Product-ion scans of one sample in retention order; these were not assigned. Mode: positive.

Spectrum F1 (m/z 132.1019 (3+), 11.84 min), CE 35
strong (>30%): 86.1015

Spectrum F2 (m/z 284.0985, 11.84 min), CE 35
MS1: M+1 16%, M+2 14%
strong (>30%): 152.0901

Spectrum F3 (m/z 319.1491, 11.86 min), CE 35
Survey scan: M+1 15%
strong (>30%): 132.1198
weak (<5%): 188.0866

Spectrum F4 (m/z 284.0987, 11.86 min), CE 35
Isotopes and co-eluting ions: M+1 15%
strong (>30%): 152.0692

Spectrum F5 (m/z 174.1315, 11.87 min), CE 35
strong (>30%): 153.1110 156.0738
medium (5-30%): 101.9877 110.0634 118.1290 132.0836 138.0654 144.1235 159.1743 161.9621
weak (<5%): 143.0648 147.0700 151.1130

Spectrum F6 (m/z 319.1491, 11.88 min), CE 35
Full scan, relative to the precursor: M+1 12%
strong (>30%): 132.1223
weak (<5%): 188.0941

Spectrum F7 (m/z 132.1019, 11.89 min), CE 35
strong (>30%): 86.1206

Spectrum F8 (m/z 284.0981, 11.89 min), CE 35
strong (>30%): 152.0730

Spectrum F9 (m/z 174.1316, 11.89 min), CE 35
strong (>30%): 132.1617 156.1923
medium (5-30%): 114.1479 139.1732 157.1148 164.9298
weak (<5%): 115.0289 144.1615 146.0603

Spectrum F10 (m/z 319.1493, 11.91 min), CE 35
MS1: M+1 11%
strong (>30%): 132.1056
weak (<5%): 188.0352

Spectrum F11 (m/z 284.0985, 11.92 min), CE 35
strong (>30%): 152.0660

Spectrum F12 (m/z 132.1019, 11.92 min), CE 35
strong (>30%): 86.1203

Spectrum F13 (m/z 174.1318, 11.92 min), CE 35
strong (>30%): 156.1017
medium (5-30%): 101.9500 132.0634 138.1246 139.0689 153.0235 164.9229
weak (<5%): 114.1553 130.1496 132.8273 144.0972 145.1425 146.1336 159.1861

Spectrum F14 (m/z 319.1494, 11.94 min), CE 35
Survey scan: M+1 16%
strong (>30%): 132.0897
medium (5-30%): 188.1377

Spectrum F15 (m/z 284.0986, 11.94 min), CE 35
strong (>30%): 152.1246

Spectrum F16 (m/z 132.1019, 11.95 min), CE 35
strong (>30%): 86.1182

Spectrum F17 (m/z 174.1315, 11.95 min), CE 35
strong (>30%): 128.0880 156.1524
medium (5-30%): 95.0994 118.1269 132.0690 146.0739 150.8613 153.1395 157.1550 164.9035
weak (<5%): 84.1101 129.1521

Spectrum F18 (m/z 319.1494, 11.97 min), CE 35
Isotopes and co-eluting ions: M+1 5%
strong (>30%): 132.1227
medium (5-30%): 188.1335

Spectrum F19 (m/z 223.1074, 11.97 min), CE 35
strong (>30%): 153.1611 177.1552 195.0692 205.1730 207.1362
medium (5-30%): 137.0718 149.0834 152.1421 159.1599 163.0922 178.1246 179.0995 180.1286 181.0823 182.0730 187.0441 206.0985 213.9607

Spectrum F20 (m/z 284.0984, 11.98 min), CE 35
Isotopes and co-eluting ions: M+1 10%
strong (>30%): 152.0751

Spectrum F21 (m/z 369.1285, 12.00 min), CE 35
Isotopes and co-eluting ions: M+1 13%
strong (>30%): 182.1000
medium (5-30%): 136.1368 165.1204

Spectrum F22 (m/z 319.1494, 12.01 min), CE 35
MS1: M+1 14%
strong (>30%): 132.1268
medium (5-30%): 188.1018

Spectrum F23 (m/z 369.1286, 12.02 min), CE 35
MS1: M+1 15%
strong (>30%): 182.0742
medium (5-30%): 136.0743 165.1436

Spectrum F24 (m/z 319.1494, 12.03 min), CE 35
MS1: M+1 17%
strong (>30%): 188.1282
medium (5-30%): 170.0453
weak (<5%): 139.0688 186.0273 301.3602 310.9211

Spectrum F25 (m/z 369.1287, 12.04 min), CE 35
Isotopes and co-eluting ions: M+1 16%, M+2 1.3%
strong (>30%): 182.1275
medium (5-30%): 136.1096 165.1518

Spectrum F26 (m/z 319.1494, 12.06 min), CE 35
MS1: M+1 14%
strong (>30%): 132.1393
medium (5-30%): 188.1001

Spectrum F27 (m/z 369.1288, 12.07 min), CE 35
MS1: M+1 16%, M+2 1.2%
strong (>30%): 182.0898
medium (5-30%): 136.1921 165.0825

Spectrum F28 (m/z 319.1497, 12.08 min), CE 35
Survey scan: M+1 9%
strong (>30%): 188.0850
medium (5-30%): 170.0787 301.1489

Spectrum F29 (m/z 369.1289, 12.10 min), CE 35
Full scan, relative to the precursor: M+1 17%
strong (>30%): 182.0542
medium (5-30%): 165.0757

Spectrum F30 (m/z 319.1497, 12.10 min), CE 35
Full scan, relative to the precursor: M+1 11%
strong (>30%): 132.0923
medium (5-30%): 188.1143

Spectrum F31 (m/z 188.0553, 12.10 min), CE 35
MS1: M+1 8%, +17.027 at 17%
strong (>30%): 170.0587

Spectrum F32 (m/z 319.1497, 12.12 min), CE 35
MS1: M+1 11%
strong (>30%): 132.1018
medium (5-30%): 188.1397

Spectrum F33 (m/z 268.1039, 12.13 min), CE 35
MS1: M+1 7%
strong (>30%): 136.0540

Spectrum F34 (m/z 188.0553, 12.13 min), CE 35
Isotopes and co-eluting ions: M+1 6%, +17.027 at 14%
strong (>30%): 170.0169

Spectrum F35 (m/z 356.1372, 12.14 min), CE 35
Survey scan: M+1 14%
strong (>30%): 177.0974 194.0550
weak (<5%): 338.0861

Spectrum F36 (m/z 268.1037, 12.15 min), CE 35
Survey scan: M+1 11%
strong (>30%): 136.0640

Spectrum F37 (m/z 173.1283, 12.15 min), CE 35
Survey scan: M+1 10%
strong (>30%): 155.1658
medium (5-30%): 77.0996 99.1134 115.0504 127.1532 132.0529 141.8928 142.9496 152.0993
weak (<5%): 111.1403 124.9346 134.0183 151.1089 153.1772

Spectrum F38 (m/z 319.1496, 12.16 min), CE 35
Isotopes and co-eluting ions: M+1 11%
strong (>30%): 132.1315
medium (5-30%): 188.0304

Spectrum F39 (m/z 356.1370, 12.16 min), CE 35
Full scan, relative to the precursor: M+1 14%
strong (>30%): 177.0686 194.1184
weak (<5%): 338.1147

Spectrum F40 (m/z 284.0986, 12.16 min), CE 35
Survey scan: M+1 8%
strong (>30%): 152.0318

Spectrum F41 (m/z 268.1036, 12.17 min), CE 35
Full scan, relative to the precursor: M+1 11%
strong (>30%): 136.0696

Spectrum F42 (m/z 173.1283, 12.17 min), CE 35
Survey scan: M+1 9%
strong (>30%): 132.1261 145.1806 155.1259 156.1612 163.9237
medium (5-30%): 87.1040 100.0635 127.1574 150.9239 152.0872 158.0393 164.7932
weak (<5%): 159.8608

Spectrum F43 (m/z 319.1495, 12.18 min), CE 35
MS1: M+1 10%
strong (>30%): 132.1287
medium (5-30%): 188.0353

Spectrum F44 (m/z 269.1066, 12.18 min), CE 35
strong (>30%): 136.0691 137.1107

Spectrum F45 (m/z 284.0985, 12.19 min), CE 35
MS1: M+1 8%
strong (>30%): 152.0601

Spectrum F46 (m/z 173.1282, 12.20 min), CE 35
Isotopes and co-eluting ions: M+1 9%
strong (>30%): 127.1527 132.0661 155.0433 156.0968 163.9348 164.8610
medium (5-30%): 99.1305 100.1335 112.1497 116.1315 117.0530 129.1440 152.0840 153.0558
weak (<5%): 89.0034 110.8719 113.0567 134.0523

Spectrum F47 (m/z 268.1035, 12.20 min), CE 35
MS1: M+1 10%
strong (>30%): 136.1144

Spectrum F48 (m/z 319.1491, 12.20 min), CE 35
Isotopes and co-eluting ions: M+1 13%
strong (>30%): 132.1044
medium (5-30%): 188.0561

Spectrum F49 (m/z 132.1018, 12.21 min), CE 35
strong (>30%): 86.1405

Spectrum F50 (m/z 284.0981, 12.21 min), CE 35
strong (>30%): 152.0791

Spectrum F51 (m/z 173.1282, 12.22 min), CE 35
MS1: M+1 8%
strong (>30%): 132.0805 155.1214 156.1516 164.1406
medium (5-30%): 77.0672 116.1347 131.1300 141.1764 145.1477 149.8757
weak (<5%): 58.9008 81.0550 86.9563 102.9532 157.0248

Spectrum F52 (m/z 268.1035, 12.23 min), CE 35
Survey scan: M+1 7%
strong (>30%): 136.0417

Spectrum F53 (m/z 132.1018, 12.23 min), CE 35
strong (>30%): 86.0950

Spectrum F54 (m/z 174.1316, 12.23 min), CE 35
strong (>30%): 128.1133 132.1532 156.1370
medium (5-30%): 86.0108 102.0456 114.1543 129.1175 131.1715 133.1165 157.0674 158.0356
weak (<5%): 139.1089 139.9232 142.0569

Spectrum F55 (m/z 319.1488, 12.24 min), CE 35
strong (>30%): 132.1041
medium (5-30%): 188.1028

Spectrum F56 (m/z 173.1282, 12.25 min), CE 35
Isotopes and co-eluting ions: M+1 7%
strong (>30%): 131.0469 132.1396 145.1387 155.1990 156.2009
medium (5-30%): 124.1639 127.0842 128.1577 129.1284 143.0127 149.9444
weak (<5%): 84.9226 95.0795 134.0560

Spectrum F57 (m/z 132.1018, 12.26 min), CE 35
strong (>30%): 86.0769

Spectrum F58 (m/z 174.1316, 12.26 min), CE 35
strong (>30%): 128.1327 132.1293 145.9076 153.1967 156.1639
medium (5-30%): 129.1276 130.1122 146.9600 150.9717 157.1850 158.9982 165.0921
weak (<5%): 104.0318 112.0825 133.1618

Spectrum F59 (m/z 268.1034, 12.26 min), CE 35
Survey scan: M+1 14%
strong (>30%): 136.1055

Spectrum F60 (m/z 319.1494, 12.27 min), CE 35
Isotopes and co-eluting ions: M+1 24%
strong (>30%): 132.1143
medium (5-30%): 188.1736

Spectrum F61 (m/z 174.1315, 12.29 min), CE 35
strong (>30%): 153.0383 156.1500
medium (5-30%): 114.0344 118.0959 133.1273 150.8265 162.1833 162.9227 165.0352
weak (<5%): 130.1081 159.1102

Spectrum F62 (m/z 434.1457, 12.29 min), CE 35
strong (>30%): 151.0614
medium (5-30%): 272.0333 312.7173
weak (<5%): 311.9095

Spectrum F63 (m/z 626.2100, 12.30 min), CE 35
strong (>30%): 181.1777 301.8407 342.9810 413.2516 446.1000 464.0159 607.2888
medium (5-30%): 284.1862 381.1129 395.3430 414.2945 593.2432 608.2968
weak (<5%): 261.1882 297.0989 382.2868 396.2993 609.4145

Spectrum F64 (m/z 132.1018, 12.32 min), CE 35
strong (>30%): 86.1296

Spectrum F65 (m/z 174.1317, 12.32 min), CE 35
strong (>30%): 128.1501 153.1630 156.0392
medium (5-30%): 84.0602 114.0772 125.1495 145.1039 146.0402 154.1455 156.9610 159.1225 161.8835 163.0418 165.0071
weak (<5%): 60.0624 101.1318 130.1303 150.9168

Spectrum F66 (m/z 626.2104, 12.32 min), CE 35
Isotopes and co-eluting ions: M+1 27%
strong (>30%): 181.1395 343.0762 464.0066 607.3531
medium (5-30%): 261.1441 284.0811 301.8834 381.3521 413.3024 414.3857 446.0427 608.4072
weak (<5%): 279.1048 297.2008 395.4380 396.2700 593.3773

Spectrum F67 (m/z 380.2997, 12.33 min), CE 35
strong (>30%): 311.9156
medium (5-30%): 249.1048

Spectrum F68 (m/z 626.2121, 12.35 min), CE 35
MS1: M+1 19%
strong (>30%): 342.9755 464.0201
medium (5-30%): 181.0877 261.1950 284.1695 301.9938 395.2621 413.3123 414.2897 446.2014 463.3807 607.3177 608.3705
weak (<5%): 381.1520 593.3837

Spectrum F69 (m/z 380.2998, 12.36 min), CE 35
strong (>30%): 311.9053
medium (5-30%): 249.1771

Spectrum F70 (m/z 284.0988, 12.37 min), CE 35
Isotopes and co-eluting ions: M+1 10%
strong (>30%): 152.0869

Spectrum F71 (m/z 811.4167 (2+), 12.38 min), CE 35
strong (>30%): 680.5157 736.7519 737.5749
medium (5-30%): 666.1706 679.9094 722.7910 723.4901 728.1486 788.5102 793.6573 1066.4513 1164.5596 1165.5604 1166.6055 1222.5814
weak (<5%): 794.2808 801.7903 995.3917

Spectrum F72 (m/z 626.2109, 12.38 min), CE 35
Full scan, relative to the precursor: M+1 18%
strong (>30%): 342.9951 463.9821 607.3193 608.3283
medium (5-30%): 181.1531 261.1088 283.9562 302.0200 381.3300 395.3113 413.2234 414.2866 446.1042 593.3055
weak (<5%): 396.3528 609.3326

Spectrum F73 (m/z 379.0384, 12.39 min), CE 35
strong (>30%): 309.9502 310.9554

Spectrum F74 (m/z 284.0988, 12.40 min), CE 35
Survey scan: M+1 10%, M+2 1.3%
strong (>30%): 152.0893

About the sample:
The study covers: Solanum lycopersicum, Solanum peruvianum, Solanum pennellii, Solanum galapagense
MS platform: LTQ-FT (Thermo Fisher Scientific)
This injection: cultivar: LA1589; tissue: fruit; organism: Solanum pimpinellifolium
Project: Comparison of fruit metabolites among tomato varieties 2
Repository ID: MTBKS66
